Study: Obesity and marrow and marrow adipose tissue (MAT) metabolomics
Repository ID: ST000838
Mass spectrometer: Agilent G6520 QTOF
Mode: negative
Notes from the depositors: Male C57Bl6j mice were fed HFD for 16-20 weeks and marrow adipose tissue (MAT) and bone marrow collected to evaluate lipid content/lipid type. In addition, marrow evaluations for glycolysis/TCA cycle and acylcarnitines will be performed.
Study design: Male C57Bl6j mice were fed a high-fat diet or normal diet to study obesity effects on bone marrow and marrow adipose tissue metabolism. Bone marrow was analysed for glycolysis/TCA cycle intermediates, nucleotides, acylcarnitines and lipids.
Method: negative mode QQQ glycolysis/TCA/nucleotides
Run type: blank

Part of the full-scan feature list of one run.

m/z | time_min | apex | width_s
331.108 | 17.72 | 4.8e2 | 7
347.083 | 17.72 | 3.4e2 | 10
371.870 | 17.74 | 5.7e2 | 13
697.354 | 17.74 | 5.0e2 | 33
227.202 | 17.74 | 4.9e2 | 24
294.889 | 17.76 | 8.0e2 | 17
313.908 | 17.76 | 4.9e2 | 13
338.898 | 17.76 | 4.8e2 | 16
445.237 | 17.77 | 4.9e2 | 7
367.891 | 17.77 | 4.6e2 | 12
514.300 | 17.77 | 3.9e2 | 5
408.283 | 17.79 | 4.9e2 | 16
532.317 | 17.81 | 5.1e2 | 22
172.833 | 17.81 | 4.6e2 | 28
388.129 | 17.81 | 4.5e2 | 16
372.872 | 17.81 | 4.3e2 | 20
636.362 | 17.81 | 4.3e2 | 7
458.221 | 17.81 | 3.9e2 | 16
527.278 | 17.81 | 3.4e2 | 9
277.141 | 17.81 | 3.2e2 | 6
637.332 | 17.82 | 5.3e2 | 7
727.360 | 17.82 | 4.3e2 | 14
130.993 | 17.84 | 6.0e2 | 20
253.219 | 17.84 | 6.0e2 | 17
434.299 | 17.84 | 5.8e2 | 54
532.310 | 17.84 | 4.6e2 | 11
485.273 | 17.84 | 4.3e2 | 15
430.841 | 17.84 | 3.9e2 | 9
315.043 | 17.86 | 8.2e2 | 8
119.035 | 17.86 | 7.0e2 | 22
474.259 | 17.86 | 5.5e2 | 7
272.886 | 17.86 | 5.4e2 | 21
673.344 | 17.86 | 5.0e2 | 38
303.231 | 17.86 | 3.9e2 | 6
475.841 | 17.86 | 3.6e2 | 10
290.915 | 17.87 | 7.7e2 | 5
291.088 | 17.87 | 7.6e2 | 10
112.051 | 17.87 | 4.5e2 | 16
421.223 | 17.89 | 5.1e2 | 21
402.999 | 17.89 | 4.4e2 | 10
639.324 | 17.89 | 3.2e2 | 15
473.272 | 17.91 | 7.2e2 | 40
699.361 | 17.91 | 3.7e2 | 11
517.278 | 17.92 | 7.6e2 | 26
419.214 | 17.92 | 5.8e2 | 13
255.821 | 17.92 | 5.2e2 | 7
395.873 | 17.92 | 4.6e2 | 14
390.258 | 17.92 | 4.5e2 | 17
394.968 | 17.92 | 3.8e2 | 9
297.823 | 17.94 | 6.0e2 | 35
155.947 | 17.94 | 5.2e2 | 52
460.238 | 17.94 | 4.6e2 | 10
530.326 | 17.95 | 6.9e2 | 8
138.984 | 17.95 | 4.6e2 | 12
195.992 | 17.97 | 4.6e2 | 9
605.350 | 17.97 | 4.4e2 | 28
471.257 | 17.97 | 4.2e2 | 11
504.294 | 17.99 | 8.0e2 | 10
335.905 | 17.99 | 6.7e2 | 43
447.273 | 18.00 | 6.7e2 | 18
390.254 | 18.00 | 5.5e2 | 39
253.019 | 18.00 | 5.3e2 | 22
514.290 | 18.00 | 5.2e2 | 15
261.058 | 18.00 | 4.7e2 | 7
156.943 | 18.00 | 4.1e2 | 16
313.908 | 18.00 | 3.7e2 | 8
253.221 | 18.02 | 5.9e2 | 8
372.867 | 18.02 | 5.3e2 | 19
260.923 | 18.02 | 4.5e2 | 8
303.232 | 18.02 | 3.7e2 | 13
491.278 | 18.04 | 5.4e2 | 7
531.305 | 18.04 | 4.9e2 | 15
408.282 | 18.04 | 3.9e2 | 22
502.263 | 18.05 | 5.3e2 | 8
329.093 | 18.05 | 5.0e2 | 7
426.887 | 18.05 | 4.8e2 | 10
435.277 | 18.05 | 3.3e2 | 11
511.286 | 18.07 | 6.6e2 | 26
445.239 | 18.07 | 5.8e2 | 8
257.819 | 18.07 | 5.4e2 | 22
591.336 | 18.07 | 4.4e2 | 14
332.917 | 18.07 | 4.3e2 | 14
471.262 | 18.07 | 4.2e2 | 10
328.962 | 18.07 | 4.1e2 | 17
325.176 | 18.07 | 3.3e2 | 5
460.234 | 18.09 | 5.8e2 | 24
326.021 | 18.09 | 5.6e2 | 20
209.938 | 18.10 | 7.9e2 | 10
502.277 | 18.10 | 7.0e2 | 9
637.339 | 18.10 | 5.6e2 | 19
491.267 | 18.12 | 7.0e2 | 30
276.053 | 18.12 | 5.2e2 | 10
272.887 | 18.12 | 4.0e2 | 9
665.335 | 18.12 | 3.6e2 | 10
170.834 | 18.14 | 6.3e2 | 31
545.298 | 18.14 | 4.3e2 | 8
519.278 | 18.14 | 3.7e2 | 4
442.871 | 18.15 | 8.2e2 | 12
534.810 | 18.15 | 6.0e2 | 26
341.037 | 18.15 | 5.1e2 | 11
